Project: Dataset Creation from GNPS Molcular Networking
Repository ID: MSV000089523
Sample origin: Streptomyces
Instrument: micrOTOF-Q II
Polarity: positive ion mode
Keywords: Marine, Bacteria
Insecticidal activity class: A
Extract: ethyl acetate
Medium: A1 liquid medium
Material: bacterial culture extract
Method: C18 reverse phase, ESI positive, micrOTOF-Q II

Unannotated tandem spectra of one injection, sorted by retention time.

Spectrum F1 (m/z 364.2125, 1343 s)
92.0541,25%
103.0463,23%
104.0475,37%
105.0530,16%
107.0775,32%
111.1141,16%
118.0842,20%
120.0379,68%
124.1070,18%
132.0461,16%
146.1057,16%
148.0433,100%
150.0517,18%
176.0368,18%
300.1888,19%
306.1288,17%
314.1690,87%
315.1766,29%
318.2090,38%
319.2053,39%
323.1647,90%
329.2284,18%
331.2197,19%
332.1786,29%
347.2381,17%
349.1928,16%
349.3008,17%
362.1786,17%

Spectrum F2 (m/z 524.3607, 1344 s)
95.0792,11%
105.0506,13%
106.0805,18%
107.0815,12%
116.0518,11%
268.1803,10%
283.1800,24%
300.7108,11%
303.1263,12%
318.2296,14%
323.2109,15%
327.1993,53%
328.1869,12%
346.1929,13%
367.1578,11%
371.2237,13%
386.2110,16%
387.2748,11%
414.2975,100%
415.2840,20%
430.2569,14%
459.2686,12%
474.2862,12%
489.4443,11%
491.3725,20%
492.3007,11%
504.2870,20%
522.3944,13%

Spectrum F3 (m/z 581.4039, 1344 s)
89.0553,6%
99.0653,5%
104.9555,8%
129.0477,6%
130.0589,7%
273.2430,6%
279.2237,5%
291.2167,5%
298.0870,6%
301.1788,100%
302.1847,25%
303.1748,16%
309.2114,6%
319.1929,5%
326.1018,6%
327.2129,7%
335.2653,6%
338.1521,7%
342.2059,36%
355.3131,5%
359.1439,5%
369.1999,6%
379.3116,5%
382.2024,6%
385.3372,5%
404.2251,6%
563.2819,8%
579.2750,13%

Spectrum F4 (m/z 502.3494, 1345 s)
119.0888,27%
141.0674,28%
255.2049,28%
278.2046,26%
283.1772,55%
297.2023,29%
300.2634,30%
310.1876,28%
322.2188,28%
323.1617,40%
327.1970,100%
344.2329,43%
345.2797,38%
358.2656,31%
365.2813,26%
366.1905,35%
369.1667,34%
371.2343,35%
384.2307,29%
387.2773,29%
399.2651,29%
400.1841,32%
415.2432,79%
467.3134,33%
469.2778,27%
482.2757,35%
484.3137,51%
500.2753,40%

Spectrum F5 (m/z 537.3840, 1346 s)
95.0105,35%
95.0727,27%
99.0845,26%
115.0694,49%
117.0676,50%
157.1266,28%
283.0233,28%
291.2022,28%
299.1422,27%
301.1842,27%
310.2549,32%
323.1925,39%
354.2212,30%
367.2630,30%
380.1078,33%
389.2924,41%
408.1973,28%
425.3141,48%
427.2347,41%
429.3938,44%
430.2961,26%
443.2014,26%
470.3083,28%
480.9817,26%
491.2327,29%
500.3754,39%
503.2866,37%
523.3864,100%

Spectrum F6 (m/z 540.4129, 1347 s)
105.0681,7%
109.0959,9%
115.0783,9%
116.0803,6%
132.0386,6%
133.0918,11%
157.1287,12%
271.1868,6%
275.2047,10%
284.1510,6%
291.2128,11%
307.2375,8%
325.2476,13%
327.2125,24%
331.2471,9%
335.2304,29%
353.2494,29%
354.2371,11%
355.3003,6%
371.2570,100%
372.2523,14%
389.2716,57%
390.2707,17%
489.3332,7%
503.3325,13%
523.3855,36%
524.3943,15%
538.3171,10%

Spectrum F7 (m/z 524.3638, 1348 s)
91.0492,20%
95.0782,22%
103.0577,30%
107.0480,26%
115.0773,29%
133.0902,24%
300.1870,17%
307.1937,36%
315.2146,23%
317.2562,26%
327.2025,44%
328.1971,22%
329.2038,26%
333.2220,20%
344.2108,23%
353.2498,30%
359.2486,20%
371.2265,54%
390.2250,21%
414.2996,100%
416.2981,20%
458.3056,18%
459.2876,26%
467.2870,19%
472.3035,19%
473.3012,18%
488.3251,28%
489.3569,27%

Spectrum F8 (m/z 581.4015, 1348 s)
101.0041,5%
107.0801,5%
114.1178,5%
123.0907,5%
176.0749,5%
262.1081,5%
301.1770,100%
302.1794,22%
303.1785,21%
309.1870,6%
317.2518,5%
319.2166,5%
321.7544,5%
342.2068,20%
369.2447,5%
381.2359,5%
397.2378,8%
411.1227,7%
414.3317,5%
435.1994,5%
438.1964,5%
444.2681,6%
467.0645,7%
478.2120,5%
508.3919,5%
519.3161,6%
566.3126,5%
579.3307,10%

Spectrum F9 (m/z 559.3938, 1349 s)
97.0693,34%
105.0407,28%
117.0867,43%
133.0798,100%
155.1140,33%
263.1726,34%
272.1283,31%
279.1846,28%
282.2434,34%
292.1061,34%
300.2316,44%
308.1536,28%
310.1003,28%
318.1516,30%
340.1968,30%
347.1641,28%
351.8456,32%
388.2040,32%
398.2408,35%
421.2614,49%
441.2663,28%
459.2638,28%
481.3444,31%
497.3216,31%
505.3763,37%
511.2521,29%
543.3694,31%
557.3293,39%

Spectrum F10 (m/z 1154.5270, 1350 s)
155.0692,6%
155.1135,5%
301.1776,36%
302.1837,9%
323.1620,100%
324.1660,14%
327.1326,6%
342.2212,16%
343.2085,5%
345.1587,12%
363.1557,6%
364.1873,21%
365.1859,7%
431.1905,9%
579.3729,54%
580.3694,11%
581.3676,13%
582.3546,5%
596.2807,5%
601.3447,72%
602.3514,20%
603.3481,9%
623.3347,9%
663.0489,5%
1154.5120,65%

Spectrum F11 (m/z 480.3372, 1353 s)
105.0667,10%
107.0819,5%
133.0877,7%
146.0981,4%
251.1936,4%
283.1838,13%
301.2227,4%
305.1730,7%
307.2524,4%
317.2427,6%
322.1872,4%
323.1662,5%
325.1601,4%
327.2012,7%
365.3187,7%
371.2349,6%
387.2249,4%
393.3165,9%
411.3204,100%
412.3319,16%
413.3204,4%
429.3370,63%
430.3381,9%
444.1806,5%
445.2447,5%
447.3342,6%

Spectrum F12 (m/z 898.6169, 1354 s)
120.0871,9%
297.1283,13%
301.1725,10%
307.1697,12%
308.0114,8%
323.1605,75%
328.2061,12%
364.1760,34%
425.2299,14%
472.1469,8%
497.4270,9%
563.1027,9%
576.2750,10%
583.2174,8%
593.4348,9%
612.8397,9%
613.3242,9%
621.6464,8%
623.3344,100%
624.3270,26%
643.3190,9%
663.3170,9%
674.4408,8%
693.3417,8%
754.3159,9%
820.5862,8%
846.3525,8%
866.3018,8%

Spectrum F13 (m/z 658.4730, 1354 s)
101.0557,100%
120.0388,11%
254.1934,9%
269.1333,8%
295.2238,13%
309.0847,10%
309.2657,25%
312.2415,8%
324.0062,9%
327.0790,18%
327.2716,26%
329.2312,11%
343.0815,17%
380.3091,16%
381.1926,10%
396.3344,8%
403.2947,9%
410.0745,9%
427.3357,8%
446.5000,10%
476.3027,8%
590.3259,9%
640.2532,11%
641.4493,12%
642.4326,12%
643.4518,17%
656.3072,9%
658.4675,41%

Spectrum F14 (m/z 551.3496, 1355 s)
95.0794,5%
105.0674,3%
107.0909,3%
259.0979,2%
271.0425,2%
297.2452,2%
299.1309,2%
309.2482,1%
320.0681,1%
327.0798,2%
352.1742,1%
355.2590,2%
384.2901,2%
403.2235,1%
414.1634,2%
415.2307,1%
429.2780,2%
460.2666,1%
515.3255,9%
516.3400,4%
533.1024,1%
533.3387,22%
533.4993,2%
534.3409,10%
535.3438,3%
548.3523,3%
549.3249,3%
551.3452,100%

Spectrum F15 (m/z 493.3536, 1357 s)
101.9301,14%
108.0468,38%
113.0555,22%
126.0515,17%
130.0453,21%
133.0871,31%
136.0390,70%
149.0699,14%
151.1053,15%
265.0818,100%
266.0848,27%
304.1461,15%
317.0717,13%
320.8320,15%
325.2366,23%
332.1279,16%
403.2141,14%
406.2462,15%
416.3080,16%
431.1399,18%
437.2583,14%
447.2374,14%
452.2151,16%
459.3124,34%
473.3137,14%
474.3201,18%
477.3246,16%
491.2686,17%

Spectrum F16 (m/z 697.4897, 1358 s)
131.1366,4%
307.2603,22%
313.1895,21%
314.1771,24%
315.1679,13%
316.1871,4%
323.1562,6%
331.1943,100%
332.2149,12%
367.2912,30%
369.2697,5%
371.2376,5%
403.2885,28%
404.2780,18%
495.3525,10%
595.3371,4%
664.3096,5%
695.2773,5%
695.4514,6%

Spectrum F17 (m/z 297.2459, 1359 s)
85.0624,29%
93.0691,41%
100.0764,36%
104.0045,38%
105.0680,29%
107.0459,24%
109.1042,92%
110.0627,35%
117.0761,49%
119.0748,43%
120.0799,32%
121.1113,50%
130.0752,21%
132.0462,27%
137.0920,29%
181.8506,17%
213.1063,20%
251.0746,29%
261.2113,25%
262.1640,19%
263.2046,24%
265.0896,18%
278.2020,31%
279.0077,12%
279.2268,100%
280.2283,94%
281.2304,31%
295.0876,17%

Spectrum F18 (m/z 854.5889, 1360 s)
133.1354,5%
285.1167,5%
287.2000,5%
301.1755,100%
316.1622,5%
319.1857,5%
339.1991,5%
342.1975,26%
364.1614,4%
454.0234,4%
459.2661,4%
514.3968,7%
546.5729,4%
577.3512,6%
579.3546,5%
643.4474,6%
838.5299,5%
839.5904,4%

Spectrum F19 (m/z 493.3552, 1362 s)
95.0754,9%
104.0481,6%
105.0614,8%
107.0853,7%
119.0682,7%
130.0344,6%
131.0700,6%
133.0847,19%
135.0986,5%
136.0410,20%
140.1064,5%
265.0956,19%
266.0891,14%
273.2359,8%
291.1167,5%
319.2465,5%
323.1581,6%
327.1964,8%
337.2439,13%
353.2154,15%
355.2597,100%
356.2567,6%
373.2704,28%
428.3470,5%
431.3315,6%
439.3123,6%
457.3051,8%
459.2614,6%

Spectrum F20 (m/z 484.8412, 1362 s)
95.0778,53%
98.0921,61%
103.0557,54%
109.0907,96%
122.0924,54%
283.9103,55%
299.2412,64%
304.1284,68%
307.2310,55%
312.2028,65%
327.3120,61%
329.1902,54%
332.2154,65%
333.0803,77%
337.2594,72%
338.0891,55%
367.3016,62%
394.2349,91%
402.2414,58%
411.3204,100%
421.2859,54%
433.0023,61%
449.2583,62%
451.3471,72%
466.1292,62%
468.2090,59%
468.3329,70%
483.2058,65%

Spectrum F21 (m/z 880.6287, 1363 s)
309.0880,14%
323.1592,100%
324.1814,36%
325.1577,18%
326.1615,20%
327.1955,19%
330.9796,18%
340.2510,14%
343.3005,19%
361.3168,16%
364.2006,14%
366.1768,31%
390.2491,15%
424.1895,16%
491.2685,16%
496.2502,14%
525.7768,16%
531.2711,20%
585.3752,16%
603.3508,48%
603.4940,26%
604.3509,28%
605.3402,34%
606.3439,14%
623.3773,19%
644.4088,15%
674.2845,16%
822.6080,14%

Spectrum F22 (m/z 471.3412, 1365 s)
98.9841,28%
121.0992,26%
127.1139,28%
131.0903,35%
133.0838,100%
177.1290,24%
264.0872,23%
265.1573,50%
267.1859,40%
273.2553,27%
283.1755,25%
299.2568,73%
308.1531,28%
309.1890,44%
311.1795,25%
339.2326,23%
350.6837,23%
353.2036,30%
361.3574,26%
370.1471,37%
371.2188,53%
434.2829,25%
441.2599,32%
453.3250,44%
455.3561,25%
459.2709,56%
467.3474,29%
469.2103,43%

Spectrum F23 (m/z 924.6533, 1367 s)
110.1016,33%
279.0818,32%
282.1725,29%
289.1660,31%
312.1519,30%
313.2930,30%
323.1736,100%
335.1464,63%
336.1551,57%
344.2660,31%
371.1386,99%
373.2922,29%
375.1568,36%
387.3166,33%
389.1414,38%
396.2909,35%
434.2432,31%
436.1883,36%
492.2914,43%
516.2565,33%
647.3912,33%
648.2549,29%
648.3641,31%
649.3311,46%
650.3397,68%
772.4341,29%
854.2441,28%
895.5127,34%

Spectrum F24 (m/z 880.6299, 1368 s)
113.0707,22%
291.2394,16%
317.2754,16%
323.1645,100%
323.2863,16%
324.1580,33%
325.1570,25%
326.1551,19%
364.1699,16%
366.1777,23%
378.1552,18%
411.0799,18%
415.3199,14%
430.4167,14%
468.2289,14%
513.3253,14%
515.2231,17%
539.2343,14%
551.2734,18%
599.4393,16%
603.3514,48%
606.3624,15%
618.3610,19%
626.6973,18%
717.3438,22%
833.4175,17%
845.4417,20%
864.5651,18%

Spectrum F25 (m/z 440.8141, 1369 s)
95.0840,33%
105.0748,44%
106.0388,39%
107.0919,38%
109.0967,33%
111.1140,44%
120.0370,44%
125.0903,34%
133.0934,45%
275.2039,42%
278.1697,39%
319.2523,58%
323.1655,46%
332.2752,31%
333.3858,34%
335.1612,41%
337.1303,37%
347.2648,37%
355.2494,34%
365.1004,34%
365.2513,31%
371.1609,33%
382.1094,34%
383.0992,45%
389.2716,32%
405.2817,92%
409.3368,100%
422.1581,37%

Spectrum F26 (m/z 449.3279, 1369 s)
89.0529,21%
91.0471,17%
117.0918,32%
121.0669,17%
133.0857,32%
279.2088,21%
283.1693,23%
291.2388,20%
309.2042,36%
337.2556,16%
353.1981,20%
355.2596,73%
356.2578,14%
363.3098,22%
371.2390,38%
373.2619,16%
375.2031,14%
379.3094,17%
381.3043,21%
397.2970,100%
398.3116,34%
399.3118,17%
413.2928,14%
415.2825,48%
417.2868,21%
430.2516,23%
431.3013,17%
441.2434,15%

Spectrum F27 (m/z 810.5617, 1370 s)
123.1229,10%
133.0874,12%
166.8475,9%
275.2320,12%
314.0810,10%
315.1620,13%
321.2503,10%
323.1609,46%
324.1688,11%
353.2145,10%
364.1808,13%
373.2635,12%
380.3036,9%
397.2257,10%
402.2725,10%
405.2013,9%
453.2746,10%
493.3840,9%
515.2017,19%
533.2894,22%
534.3093,10%
557.3882,9%
591.2535,10%
793.5034,19%
794.3128,9%
794.5837,20%
795.5164,17%
810.5560,100%

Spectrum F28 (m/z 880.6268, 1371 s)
89.0516,16%
291.2204,18%
294.0906,16%
297.3571,15%
309.1784,14%
323.1587,100%
324.1644,39%
325.1519,69%
335.2309,17%
345.2679,13%
364.1908,36%
365.1799,20%
378.1507,13%
430.3690,15%
450.2873,22%
465.0014,14%
474.2047,18%
477.1561,15%
488.3071,15%
491.3321,13%
556.4254,15%
602.3701,14%
603.3081,26%
623.3254,15%
656.3152,13%
842.4695,15%
864.6046,26%
865.5871,67%

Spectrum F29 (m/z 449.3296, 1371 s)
107.0801,17%
116.1006,12%
130.0361,16%
131.0778,25%
133.0867,63%
277.2044,17%
309.2348,14%
327.1886,35%
337.2517,13%
345.2380,15%
353.2184,39%
355.2636,100%
356.1546,12%
356.2605,52%
368.2310,12%
373.2802,13%
374.2624,14%
379.3057,19%
381.3117,32%
383.0760,20%
385.2318,15%
397.3110,86%
399.3275,22%
411.3179,12%
414.2839,15%
417.3076,12%
432.2511,20%
447.3068,12%

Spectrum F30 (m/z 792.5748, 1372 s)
107.0837,11%
111.1423,10%
117.0870,16%
123.1491,11%
151.1576,9%
267.1826,11%
309.1815,18%
328.2312,10%
338.1671,9%
350.1061,11%
357.0922,10%
372.2205,9%
397.2411,12%
432.3164,9%
506.2927,10%
529.3213,13%
530.3314,17%
604.5362,12%
605.5402,100%
606.5513,40%
635.3942,16%
636.3973,9%
637.4763,13%
775.5421,71%
776.5394,70%
777.3693,12%
777.5226,19%
778.5355,12%

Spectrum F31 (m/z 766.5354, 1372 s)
131.0644,3%
133.0796,5%
254.1400,3%
264.0232,3%
265.1583,5%
266.0775,3%
309.1904,5%
335.2556,5%
353.2182,7%
385.2194,3%
423.3008,7%
441.2899,7%
453.2930,4%
488.3270,4%
490.3689,4%
492.2417,3%
511.3606,8%
547.7160,4%
555.3945,8%
599.4078,8%
600.4268,4%
616.1652,4%
625.3364,3%
629.2317,3%
643.4279,5%
749.5052,27%
750.4898,13%
766.5310,100%

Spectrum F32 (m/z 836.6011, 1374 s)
89.0525,3%
95.0827,2%
117.0912,3%
131.0642,2%
133.1294,2%
134.0836,2%
199.9223,2%
273.2495,2%
278.1137,2%
280.1011,2%
310.1885,2%
323.1973,2%
337.0772,2%
349.0988,2%
353.2429,4%
386.1865,2%
397.2509,4%
405.3179,2%
423.2113,2%
439.3050,2%
469.2114,2%
485.3073,2%
494.3037,2%
577.5040,3%
819.5524,10%
820.5690,27%
821.5704,17%
836.5942,100%

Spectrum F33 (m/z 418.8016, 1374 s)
103.0676,29%
105.0356,43%
108.0429,30%
110.1016,19%
129.0242,28%
129.0664,27%
136.0640,20%
137.1316,20%
147.0860,22%
148.0648,28%
266.0884,20%
270.0627,20%
287.2086,20%
295.2276,66%
302.0980,100%
322.1652,21%
323.1647,32%
347.1823,21%
353.2452,38%
361.1390,26%
367.2766,21%
369.2827,21%
369.3822,20%
375.2245,22%
377.2495,22%
385.2565,21%
416.2087,21%
417.2478,40%

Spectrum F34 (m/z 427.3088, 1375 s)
107.1118,10%
121.0556,10%
133.0817,16%
134.1100,11%
155.0805,10%
260.0373,10%
263.1792,10%
271.2192,9%
275.2352,11%
279.2008,9%
289.2354,9%
295.2294,9%
309.1927,15%
311.2895,100%
313.0874,10%
313.2423,14%
315.2239,10%
324.3290,16%
337.2523,11%
351.0426,9%
355.2606,40%
373.2604,27%
374.2747,22%
391.2420,11%
397.1889,16%
407.1765,13%
409.2729,18%
411.2754,22%

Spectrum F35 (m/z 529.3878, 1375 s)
98.9842,24%
105.0646,28%
107.0757,24%
110.0534,28%
120.0759,37%
130.0400,31%
284.1689,51%
295.1931,25%
313.2097,100%
315.0912,30%
323.1855,40%
328.1626,26%
345.1567,26%
371.2112,46%
372.2614,41%
376.6871,29%
376.9733,24%
385.2814,30%
389.2708,35%
390.1759,24%
436.1573,24%
459.2816,60%
509.3688,24%
511.3781,33%
512.3148,24%
514.3352,37%
527.2068,38%
527.3511,50%

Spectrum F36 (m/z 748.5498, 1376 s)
95.1000,5%
127.0361,6%
133.0795,8%
283.1711,5%
296.2211,5%
311.0848,7%
317.2404,6%
323.1548,9%
324.1217,5%
345.1504,11%
359.1715,18%
371.2086,8%
397.2358,14%
405.3030,15%
435.1578,5%
441.2646,15%
469.3040,6%
472.2934,7%
503.3000,5%
537.3621,5%
577.5262,7%
591.3572,20%
592.3565,11%
630.3021,5%
731.5067,100%
732.5209,27%
733.4905,11%
746.4626,5%

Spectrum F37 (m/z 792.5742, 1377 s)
133.1049,1%
273.2289,1%
274.2433,1%
309.1844,2%
327.1896,1%
339.2847,1%
353.2246,1%
379.3028,1%
441.2719,1%
466.3458,1%
511.3792,1%
515.2018,1%
515.3561,1%
538.3924,1%
547.3200,1%
605.5432,9%
606.5382,3%
607.5405,1%
635.3759,1%
636.3813,1%
731.4901,1%
775.5325,18%
775.7944,1%
776.5412,17%
777.5473,4%
788.6490,1%
789.5673,1%
792.5654,100%

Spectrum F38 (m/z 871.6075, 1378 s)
301.1800,100%
302.1810,8%
342.2061,24%
413.2887,6%
579.3728,26%

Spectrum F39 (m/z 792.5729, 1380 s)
117.0852,1%
118.0868,1%
133.0788,3%
265.1659,1%
273.2400,2%
309.1878,2%
353.2186,2%
354.2334,1%
409.3006,1%
450.3474,1%
485.2946,1%
574.3259,1%
605.5447,7%
606.5415,2%
635.3765,1%
636.3715,1%
643.4669,1%
731.5106,1%
775.5347,16%
776.5432,15%
777.5365,3%
778.5461,1%
792.5662,100%

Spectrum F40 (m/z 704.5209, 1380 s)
121.0994,2%
133.1005,2%
265.1540,2%
273.2401,2%
327.1893,3%
353.2213,4%
355.2699,2%
356.2524,2%
371.2905,6%
372.2764,2%
373.2690,3%
389.3057,4%
391.2896,2%
397.2307,2%
400.2533,2%
410.2598,2%
414.2884,2%
415.2657,2%
427.2836,5%
428.2742,2%
429.2921,3%
459.2711,2%
547.3307,13%
548.3220,5%
687.4898,34%
688.4972,18%
702.5114,2%
704.5128,100%

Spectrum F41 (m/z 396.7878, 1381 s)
99.0769,32%
105.0792,48%
107.0660,32%
111.0765,48%
117.0749,44%
121.0940,36%
123.1156,37%
127.1104,81%
132.0395,42%
137.1049,44%
146.0259,31%
150.0981,45%
265.1449,39%
266.1809,44%
276.1806,38%
277.1961,37%
285.2521,33%
287.0645,37%
291.1850,36%
296.2870,46%
297.1862,34%
320.2475,32%
321.1558,35%
333.3126,46%
343.1332,100%
355.1227,35%
381.2615,44%
395.2758,78%

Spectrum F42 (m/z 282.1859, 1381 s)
95.0735,13%
107.0816,71%
128.0567,30%
130.0614,100%
131.0742,52%
157.0334,19%
167.8388,31%
168.0963,29%
184.0710,37%
185.0796,31%
263.7768,11%

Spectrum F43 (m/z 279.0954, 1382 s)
95.0894,61%
109.0934,72%
110.0475,100%
121.0292,84%
129.9894,37%
150.0331,37%
276.9975,21%

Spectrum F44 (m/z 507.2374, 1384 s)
108.0571,6%
123.1166,4%
126.0506,5%
136.0429,18%
261.0861,23%
279.0962,100%
280.0967,15%
317.2032,5%
348.1909,5%
505.3040,4%

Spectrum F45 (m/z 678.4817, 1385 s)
291.2487,23%
296.2314,20%
298.1320,16%
300.1938,16%
323.1432,17%
347.0899,27%
353.2277,23%
371.2636,19%
379.2753,35%
387.2694,15%
388.1407,17%
397.1783,18%
399.2535,19%
400.2183,24%
411.2464,22%
423.3001,23%
429.1691,16%
433.2630,16%
453.3277,17%
467.3644,24%
482.3411,16%
511.3689,18%
527.1601,17%
550.2006,18%
555.3694,30%
661.4484,100%
662.4255,38%
675.9263,17%

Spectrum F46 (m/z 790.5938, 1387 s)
115.0758,3%
117.0840,3%
267.1861,3%
291.2041,3%
292.2367,3%
309.2021,3%
323.1726,3%
349.2502,11%
350.2568,3%
390.1991,3%
400.2364,2%
407.3000,10%
465.3284,4%
466.3146,4%
498.2581,3%
513.3028,2%
514.3038,3%
524.3889,3%
605.5474,15%
635.3694,4%
692.0161,2%
715.5223,3%
773.5521,21%
774.5618,15%
775.5392,11%
776.5974,4%
783.9786,3%
790.5848,100%

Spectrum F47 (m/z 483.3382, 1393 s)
107.0870,22%
108.0938,22%
119.0803,27%
141.1102,23%
144.0445,25%
261.1509,23%
263.1614,45%
276.1548,22%
295.1855,23%
323.1603,33%
325.1621,22%
334.0887,24%
367.0239,22%
379.1164,20%
387.2674,21%
397.2815,27%
405.2834,30%
412.2832,22%
425.2084,22%
427.2713,22%
432.3320,20%
447.3000,22%
449.3035,25%
465.2884,31%
466.3919,20%
472.1894,23%
481.3101,53%
483.3343,100%

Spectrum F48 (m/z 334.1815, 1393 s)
66.0127,6%
95.0757,5%
97.8686,7%
101.0055,5%
105.0614,6%
111.1071,6%
116.0654,10%
117.0694,7%
133.1271,4%
146.0814,8%
171.0966,6%
258.1279,4%
264.0232,5%
268.1681,8%
282.1394,5%
286.1423,6%
289.0694,5%
291.2424,18%
292.2345,6%
299.2992,4%
300.2130,7%
301.2159,6%
304.1125,6%
316.1557,7%
317.1825,6%
319.0805,9%
332.1283,6%
334.1792,100%

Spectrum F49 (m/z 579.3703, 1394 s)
113.0613,6%
261.0797,4%
287.0724,5%
291.2469,24%
301.1781,100%
302.1828,22%
303.1708,13%
323.0847,5%
342.2064,30%
343.2101,9%
397.2223,4%
420.2784,5%
430.2704,5%
440.2526,5%
529.3754,6%
577.2470,7%
577.4017,13%

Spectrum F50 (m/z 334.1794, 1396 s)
102.0404,9%
109.1015,15%
117.0689,9%
119.0631,9%
126.0587,9%
129.0624,13%
137.0554,10%
146.0272,11%
159.1054,9%
257.1858,10%
283.1898,7%
287.8242,5%
287.9904,4%
296.0732,11%
299.2197,19%
300.2297,10%
302.1805,5%
314.0878,2%
316.2187,13%
319.0785,29%
319.2898,7%
320.6760,5%
332.2131,7%
334.1781,100%

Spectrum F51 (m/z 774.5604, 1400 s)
106.0828,34%
136.0596,27%
291.2168,32%
295.6895,63%
301.1662,55%
316.2693,45%
317.0928,29%
337.1710,33%
343.2527,31%
348.1984,26%
353.2077,47%
383.2089,26%
399.1353,29%
409.2444,32%
417.1316,31%
461.2259,27%
463.3098,29%
464.3336,29%
497.3186,100%
553.3908,27%
565.3719,27%
605.5431,88%
606.5616,34%
611.4223,73%
661.3460,31%
741.2925,27%
742.4653,31%
759.5400,27%
